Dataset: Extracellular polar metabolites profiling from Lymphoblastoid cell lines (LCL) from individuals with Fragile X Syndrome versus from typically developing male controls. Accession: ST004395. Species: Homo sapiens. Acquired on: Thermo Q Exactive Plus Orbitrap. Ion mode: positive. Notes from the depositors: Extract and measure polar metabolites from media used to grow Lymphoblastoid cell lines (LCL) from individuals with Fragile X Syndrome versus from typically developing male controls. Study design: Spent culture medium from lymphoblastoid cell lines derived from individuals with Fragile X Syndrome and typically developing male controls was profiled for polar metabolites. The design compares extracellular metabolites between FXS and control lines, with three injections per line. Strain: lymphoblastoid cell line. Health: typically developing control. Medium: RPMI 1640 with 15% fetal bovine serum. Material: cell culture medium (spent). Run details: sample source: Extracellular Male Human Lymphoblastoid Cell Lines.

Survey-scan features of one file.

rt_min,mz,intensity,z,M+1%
11.63,196.093,1.6e5,-,-
11.63,186.076,6.8e4,-,-
11.63,416.978,3.3e4,-,-
11.63,205.086,2.3e4,-,-
11.63,353.014,2.2e4,-,-
11.63,230.175,2.1e4,-,-
11.66,137.071,3.2e4,-,-
11.66,170.154,2.4e4,-,-
11.66,132.981,2.2e4,-,-
11.66,72.082,2.2e4,-,-
11.68,235.051,4.9e4,-,-
11.68,229.009,3.8e4,-,-
11.68,454.154,3.3e4,-,-
11.68,251.185,3.2e4,-,-
11.70,275.095,8.9e4,-,-
11.70,240.142,4.2e4,-,-
11.70,502.315,2.9e4,-,-
11.70,319.002,2.6e4,-,-
11.73,195.059,1.3e5,-,-
11.73,275.025,5.5e4,-,-
11.75,113.071,2.0e5,-,-
11.75,297.007,2.5e4,-,-
11.75,154.097,2.0e4,-,-
11.75,232.169,1.8e4,-,-
11.75,167.034,1.8e4,-,-
11.78,217.053,7.9e4,-,-
11.78,104.037,2.2e4,-,-
11.80,139.123,4.0e5,-,-
11.80,121.028,7.7e4,-,-
11.80,286.993,4.5e4,-,-
11.80,168.138,2.4e4,-,-
11.83,314.084,1.6e5,-,-
11.83,165.070,2.9e4,-,-
11.83,373.321,2.6e4,-,-
11.85,296.074,4.0e4,-,-
11.85,88.079,3.6e4,-,-
11.85,147.065,2.9e4,-,-
11.85,344.075,2.1e4,-,-
11.87,388.120,4.0e4,-,-
11.87,358.233,2.6e4,-,-
11.87,123.081,2.5e4,-,-
11.87,377.228,2.4e4,-,-
11.87,330.058,2.1e4,-,-
11.90,189.134,1.8e5,-,-
11.90,89.073,2.8e4,-,-
11.90,178.086,2.7e4,-,-
11.90,112.039,1.8e4,-,-
11.92,144.102,1.4e5,-,-
11.92,183.110,4.7e4,-,-
11.92,188.139,3.6e4,-,-
11.92,108.058,3.2e4,-,-
11.92,357.249,3.1e4,-,-
11.95,205.118,4.2e4,-,-
11.95,181.014,2.9e4,-,-
11.95,373.244,2.9e4,-,-
11.95,206.190,2.3e4,-,-
11.95,195.113,2.0e4,-,-
11.97,404.174,2.8e4,-,-
11.97,186.196,2.6e4,-,-
11.97,220.206,2.1e4,-,-
11.97,182.117,2.0e4,-,-
11.97,127.050,1.9e4,-,-
12.00,177.102,9.8e4,-,-
12.00,236.957,7.2e4,-,-
12.00,180.904,3.8e4,-,-
12.00,107.967,3.1e4,-,-
12.00,198.112,2.2e4,-,-
12.00,200.164,1.8e4,-,-
12.02,201.972,8.0e4,-,-
12.02,198.017,5.6e4,-,-
12.02,237.954,5.2e4,-,-
12.02,184.889,3.3e4,-,-
12.02,166.122,2.7e4,-,-
12.02,188.129,2.4e4,-,-
12.02,158.922,2.2e4,-,-
12.05,708.509,4.4e4,-,-
12.05,130.164,3.5e4,-,-
12.05,160.152,2.9e4,-,-
12.05,126.077,2.5e4,-,-
12.05,139.018,2.5e4,-,-
12.05,174.112,2.2e4,-,-
12.05,204.223,2.2e4,-,-
12.07,222.920,5.4e4,-,-
12.07,235.080,2.8e4,-,-
12.07,115.954,2.6e4,-,-
12.07,188.005,2.5e4,-,-
12.07,166.097,2.3e4,-,-
12.07,167.118,2.1e4,-,-
12.09,519.370,3.7e4,-,-
12.09,230.102,3.6e4,-,-
12.09,105.034,3.2e4,-,-
12.09,214.981,3.1e4,-,-
12.09,403.425,3.1e4,-,-
12.09,261.120,2.6e4,-,-
12.09,280.162,2.2e4,-,-
12.09,157.170,2.2e4,-,-
12.12,124.041,1.4e5,-,-
12.12,163.123,3.1e4,-,-
12.12,202.107,3.1e4,-,-
12.12,300.891,2.7e4,-,-
12.12,226.904,2.6e4,-,-
12.12,181.097,2.4e4,-,-
12.12,205.004,2.4e4,-,-
12.12,74.117,1.8e4,-,-
12.14,164.930,2.9e5,-,-
12.14,203.006,1.4e5,-,-
12.14,285.200,3.1e4,-,-
12.14,186.196,3.0e4,-,-
12.14,234.917,2.8e4,-,-
12.14,313.175,2.8e4,-,-
12.14,148.087,2.4e4,-,-
12.14,192.175,2.3e4,-,-
12.17,144.927,7.0e4,-,-
12.17,223.954,6.2e4,-,-
12.17,181.031,3.2e4,-,-
12.17,181.122,2.6e4,-,-
12.19,120.972,5.4e4,-,-
12.19,216.878,2.9e4,-,-
12.19,184.169,2.4e4,-,-
12.19,120.102,2.4e4,-,-
12.19,150.055,2.4e4,-,-
12.19,153.138,2.2e4,-,-
12.22,186.912,8.0e4,-,-
12.22,186.944,6.9e4,-,-
12.22,152.082,3.2e4,-,-
12.22,154.922,2.7e4,-,-
12.22,188.107,2.4e4,-,-
12.22,141.091,2.3e4,-,-
12.24,74.099,2.5e5,-,-
12.24,141.983,5.8e4,-,-
12.24,610.182,4.0e4,-,-
12.24,150.112,2.5e4,-,-
12.24,303.920,2.4e4,-,-
12.24,212.212,2.2e4,-,-
12.24,502.316,2.2e4,-,-
12.24,137.082,2.0e4,-,-
12.24,119.090,2.0e4,-,-
12.24,121.076,2.0e4,-,-
12.26,122.006,7.2e4,-,-
12.26,238.952,3.4e4,-,-
12.26,162.907,2.5e4,-,-
12.26,155.920,2.4e4,-,-
12.26,174.112,2.2e4,-,-
12.29,130.032,3.5e4,-,-
12.29,258.938,3.1e4,-,-
12.31,325.160,1.1e5,-,-
12.31,122.060,2.4e4,-,-
12.31,197.153,2.3e4,-,-
12.34,487.213,8.0e4,-,-
12.34,140.070,3.5e4,-,-
12.34,286.237,3.2e4,-,-
12.34,180.138,3.0e4,-,-
12.34,74.076,1.7e4,-,-
12.36,156.149,3.5e4,-,-
12.36,138.102,3.4e4,-,-
12.36,142.142,2.9e4,-,-
12.39,89.108,5.4e4,-,-
12.39,138.066,5.2e4,-,-
12.39,201.160,2.6e4,-,-
12.39,146.092,2.4e4,-,-
12.41,347.142,4.8e4,-,-
12.41,151.035,3.5e4,-,-
12.41,160.181,2.8e4,-,-
12.44,322.991,4.2e4,-,-
12.44,130.163,4.1e4,-,-
12.44,235.080,3.2e4,-,-
12.44,315.038,2.8e4,-,-
12.44,91.095,2.7e4,-,-
12.46,150.027,3.4e4,-,-
12.48,147.106,2.0e5,-,-
12.48,189.134,1.7e5,-,-
12.48,130.081,1.5e5,-,-
12.48,231.069,1.1e5,-,-
12.48,168.069,9.2e4,-,-
12.48,289.040,6.1e4,-,-
12.48,267.058,5.6e4,-,-
12.48,135.080,3.5e4,-,-
12.48,246.054,3.4e4,-,-
12.48,99.100,2.9e4,-,-
12.48,156.987,2.5e4,-,-
12.48,107.061,2.4e4,-,-
12.51,250.051,1.8e5,-,-
12.51,289.053,8.2e4,-,-
12.51,365.104,5.9e4,-,-
12.51,191.022,4.7e4,-,-
12.51,167.118,3.4e4,-,-
12.51,126.075,3.4e4,-,-
12.51,147.095,3.3e4,-,-
12.51,212.212,3.1e4,-,-
12.51,126.077,2.7e4,-,-
12.51,190.097,2.2e4,-,-
12.53,311.035,1.5e5,-,-
12.53,337.169,1.4e5,-,-
12.53,413.163,6.6e4,-,-
12.53,251.135,6.3e4,-,-
12.53,245.056,5.3e4,-,-
12.53,759.220,4.8e4,-,-
12.53,147.055,4.1e4,-,-
12.53,457.127,3.8e4,-,-
12.53,186.112,3.4e4,-,-
12.53,358.233,3.4e4,-,-
12.53,153.091,3.0e4,-,-
12.53,132.166,2.9e4,-,-
12.56,359.163,1.8e5,-,-
12.56,192.080,7.8e4,-,-
12.56,185.068,7.0e4,-,-
12.56,479.122,4.8e4,-,-
12.56,351.132,3.8e4,-,-
12.56,213.094,3.2e4,-,-
12.56,168.138,3.2e4,-,-
12.56,286.237,3.1e4,-,-
12.56,106.065,2.8e4,-,-
12.56,196.091,2.6e4,-,-
12.56,306.217,2.6e4,-,-
12.58,358.200,3.9e5,1,16
12.58,293.218,8.8e4,-,-
12.58,244.059,8.6e4,-,-
12.58,255.097,6.4e4,-,-
12.58,204.134,5.9e4,-,-
12.58,85.065,5.3e4,-,-
12.58,214.099,4.5e4,-,-
12.58,186.008,4.0e4,-,-
12.58,131.165,3.0e4,-,-
12.58,502.315,2.8e4,-,-
12.58,166.122,2.5e4,-,-
12.60,112.076,1.9e5,-,-
12.60,315.187,1.6e5,1,24
12.60,349.137,1.1e5,-,-
12.60,131.083,1.0e5,-,-
12.60,371.119,7.6e4,-,-
12.60,368.220,7.5e4,-,-
12.60,435.145,6.9e4,-,-
12.60,212.105,5.3e4,-,-
12.60,207.050,5.2e4,-,-
12.60,85.078,5.0e4,-,-
12.60,372.117,4.9e4,-,-
12.60,685.201,4.8e4,-,-
12.60,315.199,4.3e4,-,-
12.60,243.024,4.2e4,-,-
12.60,252.144,4.1e4,-,-
12.60,377.161,3.8e4,-,-
12.60,95.049,3.0e4,-,-
12.60,166.097,2.5e4,-,-
12.63,246.181,4.4e5,1,9
12.63,148.110,2.6e5,-,-
12.63,147.117,1.7e5,-,-
12.63,210.108,1.5e5,-,-
12.63,130.090,1.4e5,-,-
12.63,209.074,1.4e5,-,-
12.63,101.108,1.4e5,-,-
12.63,82.066,1.1e5,-,-
12.63,84.084,8.6e4,-,-
12.63,173.128,7.6e4,-,-
12.63,108.057,3.7e4,-,-
12.63,301.009,3.6e4,-,-
12.65,113.060,4.3e4,-,-
12.65,225.014,4.1e4,-,-
12.65,168.123,4.0e4,-,-
12.65,108.081,3.4e4,-,-
12.68,131.092,3.8e4,-,-
12.68,165.102,2.7e4,-,-
12.70,297.040,3.1e4,-,-
12.73,174.124,6.0e4,-,-
12.73,235.080,3.3e4,-,-
12.73,164.107,3.2e4,-,-
12.75,249.067,7.9e4,-,-
12.77,100.112,4.1e5,-,-
12.77,128.071,2.9e5,-,-
12.77,88.079,4.0e4,-,-
12.77,150.027,2.7e4,-,-
12.80,178.035,4.4e4,-,-
12.80,201.972,4.2e4,-,-
12.80,236.956,4.1e4,-,-
12.80,120.972,3.4e4,-,-
12.80,122.096,3.3e4,-,-
12.80,186.912,3.0e4,-,-
12.80,90.055,2.7e4,-,-
12.80,186.185,2.5e4,-,-
12.82,192.138,4.8e4,-,-
12.82,186.944,3.6e4,-,-
12.82,232.169,3.2e4,-,-
12.85,124.041,1.4e5,-,-
12.85,160.983,5.0e4,-,-
12.85,324.216,4.0e4,-,-
12.87,180.102,4.1e4,-,-
12.87,339.041,3.8e4,-,-
12.87,152.082,3.1e4,-,-
12.87,156.149,2.3e4,-,-
12.90,519.370,2.5e4,-,-
12.92,317.059,1.3e5,-,-
12.92,295.077,5.3e4,-,-
12.92,317.047,5.1e4,-,-
12.92,130.032,4.0e4,-,-
12.92,192.101,3.1e4,-,-
12.97,196.126,3.6e4,-,-
12.97,108.057,3.5e4,-,-
12.99,469.189,4.0e4,-,-
13.02,84.045,3.4e5,-,-
13.02,132.065,3.1e5,-,-
13.02,158.165,1.8e5,-,-
13.02,167.154,1.3e5,-,-
13.02,387.210,1.2e5,-,-
13.02,120.066,7.0e4,-,-
13.02,314.268,4.8e4,-,-
13.02,143.118,4.5e4,-,-
13.04,124.041,1.5e5,-,-
13.04,175.043,1.5e5,-,-
13.04,393.181,1.1e5,-,-
13.04,107.070,4.7e4,-,-
13.04,91.095,4.6e4,-,-
13.04,198.098,4.1e4,-,-
13.06,157.108,4.1e5,-,-
13.06,405.149,2.6e5,-,-
13.06,114.103,2.4e5,-,-
13.06,523.341,1.8e5,1,23
13.06,272.065,8.3e4,-,-
13.06,220.106,7.1e4,-,-
13.06,154.123,5.0e4,-,-
13.06,665.281,4.3e4,-,-
13.06,73.063,4.1e4,-,-
13.06,83.050,3.8e4,-,-
13.06,87.079,2.7e4,-,-
13.09,368.195,6.6e4,-,-
13.11,393.193,3.1e5,-,-
13.11,545.324,1.3e5,-,-
13.11,168.068,8.1e4,-,-
13.11,220.086,5.8e4,-,-
13.11,87.079,4.7e4,-,-
13.11,396.227,4.5e4,-,-
13.11,114.104,4.4e4,-,-
13.11,108.057,4.3e4,-,-
13.14,179.090,3.4e5,-,-
13.14,180.074,1.4e5,-,-
13.14,427.131,6.9e4,-,-
13.14,697.451,6.2e4,-,-
13.14,428.129,6.1e4,-,-
13.14,273.063,4.7e4,-,-
13.14,105.034,3.7e4,-,-
13.14,98.080,3.0e4,-,-
13.16,175.106,2.5e5,-,-
13.16,372.216,2.2e5,-,-
13.16,719.433,1.1e5,-,-
13.16,407.145,1.1e5,-,-
13.16,98.060,1.1e5,-,-
13.16,491.171,7.2e4,-,-
13.16,133.101,4.8e4,-,-
13.18,175.109,4.4e5,-,-
13.18,371.199,2.2e5,-,-
13.18,175.139,1.8e5,-,-
13.18,131.129,1.5e5,-,-
13.18,198.104,1.5e5,-,-
13.18,406.147,1.4e5,-,-
13.18,213.074,1.2e5,-,-
13.18,235.056,8.0e4,-,-
13.18,253.020,7.9e4,-,-
13.18,175.161,5.6e4,-,-
13.18,741.414,5.6e4,-,-
13.18,589.287,4.9e4,-,-
13.18,102.066,3.3e4,-,-
13.21,87.092,4.5e5,-,-
13.21,238.114,2.4e5,-,-
13.21,567.306,1.1e5,-,-
13.21,415.175,1.1e5,-,-
13.21,175.151,7.4e4,-,-
13.21,531.349,6.1e4,-,-
13.21,231.038,5.5e4,-,-
13.21,394.197,4.4e4,-,-
13.23,175.099,1.6e5,-,-
13.23,185.165,3.5e4,-,-
13.23,215.175,2.9e4,-,-
13.26,145.108,1.4e5,-,-
13.26,295.064,3.9e4,-,-
13.28,241.064,8.9e4,-,-
13.30,98.097,3.2e5,-,-
13.30,237.080,1.1e5,-,-
13.30,295.077,4.0e4,-,-
13.30,325.046,3.9e4,-,-
13.30,123.081,3.2e4,-,-
13.33,124.041,1.8e5,-,-
13.33,259.075,6.6e4,-,-
13.33,339.041,5.6e4,-,-
13.33,708.509,3.9e4,-,-
13.33,279.101,2.8e4,-,-
13.33,164.128,2.5e4,-,-
13.35,186.076,3.8e4,-,-
13.35,313.175,3.5e4,-,-
13.35,129.139,3.0e4,-,-
13.38,168.069,5.7e4,-,-
13.40,108.081,4.2e4,-,-
13.40,137.107,3.3e4,-,-
13.43,366.139,4.6e4,-,-
13.43,131.156,3.5e4,-,-
13.43,205.086,3.1e4,-,-
13.43,158.081,2.9e4,-,-
13.45,141.091,3.5e4,-,-
13.47,125.071,4.3e5,-,-
13.47,842.442,5.7e4,-,-
13.47,129.113,4.6e4,-,-
13.47,130.032,3.3e4,-,-
13.47,142.097,2.3e4,-,-
